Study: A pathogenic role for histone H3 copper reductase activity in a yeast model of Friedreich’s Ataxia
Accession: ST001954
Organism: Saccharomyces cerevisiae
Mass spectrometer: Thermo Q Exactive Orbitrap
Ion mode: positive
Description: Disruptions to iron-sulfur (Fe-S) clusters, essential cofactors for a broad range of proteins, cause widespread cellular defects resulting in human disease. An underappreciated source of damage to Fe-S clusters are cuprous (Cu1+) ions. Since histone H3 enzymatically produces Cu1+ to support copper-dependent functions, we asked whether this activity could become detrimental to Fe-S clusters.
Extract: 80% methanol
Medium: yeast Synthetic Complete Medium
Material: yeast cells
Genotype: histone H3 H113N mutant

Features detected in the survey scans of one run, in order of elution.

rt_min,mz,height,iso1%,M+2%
4.94,231.1703,2.0e5,-,-
4.94,74.0235,1.7e5,-,-
4.94,371.1923,1.4e5,-,-
4.94,116.0848,1.3e5,-,-
4.99,138.0430,1.2e6,-,-
4.99,268.1039,1.1e6,31,-
4.99,269.0729,6.9e5,-,-
4.99,137.0294,6.8e5,-,-
4.99,137.0399,5.6e5,-,-
4.99,171.0763,5.4e5,-,-
4.99,269.0425,5.2e5,-,-
4.99,268.9694,3.3e5,-,-
4.99,75.0315,2.9e5,-,-
4.99,427.2547,2.9e5,-,-
4.99,162.0384,2.8e5,-,-
4.99,274.2122,1.5e5,-,-
5.03,150.0502,1.1e6,-,-
5.03,270.0849,1.0e6,-,-
5.03,269.1367,6.8e5,-,-
5.03,137.0514,6.5e5,-,-
5.03,137.0882,5.7e5,-,-
5.03,269.2038,4.7e5,-,-
5.03,315.1582,2.9e5,-,-
5.03,74.0607,2.1e5,-,-
5.03,110.0352,2.1e5,-,-
5.03,578.2568,2.0e5,-,-
5.03,337.1603,1.7e5,-,-
5.03,457.1675,1.6e5,-,-
5.08,150.1086,1.2e6,-,-
5.08,150.0112,9.8e5,-,-
5.08,199.1805,7.9e5,-,-
5.08,185.1648,7.7e5,-,-
5.08,480.1757,4.3e5,-,-
5.08,133.0487,3.2e5,-,-
5.08,536.1843,2.2e5,-,-
5.08,439.1933,2.0e5,-,-
5.13,271.2014,1.4e6,14,-
5.13,269.0758,5.2e5,-,-
5.13,150.0459,5.0e5,-,-
5.13,500.2100,2.2e5,-,-
5.13,269.0686,2.2e5,-,-
5.13,333.1146,1.9e5,-,-
5.13,119.0355,1.7e5,-,-
5.13,345.2493,1.4e5,-,-
5.13,150.0252,1.3e5,-,-
5.13,415.2301,1.1e5,-,-
5.13,485.1992,1.1e5,-,-
5.17,150.0328,1.1e6,-,-
5.17,150.0703,6.7e5,-,-
5.17,137.0272,6.5e5,-,-
5.17,150.0821,6.4e5,-,-
5.17,269.0371,5.3e5,-,-
5.17,203.1391,5.2e5,-,-
5.17,324.1289,5.1e5,25,-
5.17,217.0642,3.8e5,-,-
5.17,186.1238,2.8e5,-,-
5.17,424.1571,2.4e5,-,-
5.17,205.0819,1.9e5,-,-
5.17,133.0366,1.8e5,-,-
5.17,203.0815,1.8e5,-,-
5.17,486.3039,1.0e5,-,-
5.22,232.1291,7.9e5,-,-
5.22,302.2436,7.8e5,23,-
5.22,201.1235,5.4e5,-,-
5.22,414.2708,3.2e5,-,-
5.22,443.1882,3.1e5,-,-
5.22,133.0148,2.6e5,-,-
5.22,348.1697,2.1e5,-,-
5.22,366.1669,2.0e5,-,-
5.22,132.9910,2.0e5,-,-
5.22,286.1218,1.9e5,-,-
5.22,373.1906,1.6e5,-,-
5.22,372.1511,1.5e5,-,-
5.22,239.1027,1.5e5,-,-
5.22,371.2399,1.3e5,-,-
5.22,411.2233,1.3e5,-,-
5.22,205.1781,1.3e5,-,-
5.22,481.1793,1.2e5,-,-
5.22,325.1427,1.2e5,-,-
5.22,148.0427,1.1e5,-,-
5.22,99.0922,1.1e5,-,-
5.22,168.0656,7.5e4,-,-
5.27,214.0909,1.2e6,7,-
5.27,205.0629,5.5e5,-,-
5.27,205.1274,5.5e5,-,-
5.27,218.1751,5.0e5,-,-
5.27,284.1605,4.3e5,-,-
5.27,357.2495,4.2e5,-,-
5.27,218.1135,3.8e5,-,-
5.27,458.2971,3.2e5,27,-
5.27,560.1534,2.8e5,-,-
5.27,74.0238,2.4e5,-,-
5.27,134.0314,2.4e5,-,-
5.27,575.1248,1.9e5,-,-
5.27,151.6255,1.8e5,-,-
5.27,188.0419,1.6e5,-,-
5.27,231.0978,1.4e5,-,-
5.27,117.0567,1.4e5,-,-
5.27,326.1822,1.4e5,-,-
5.27,143.0725,1.3e5,-,-
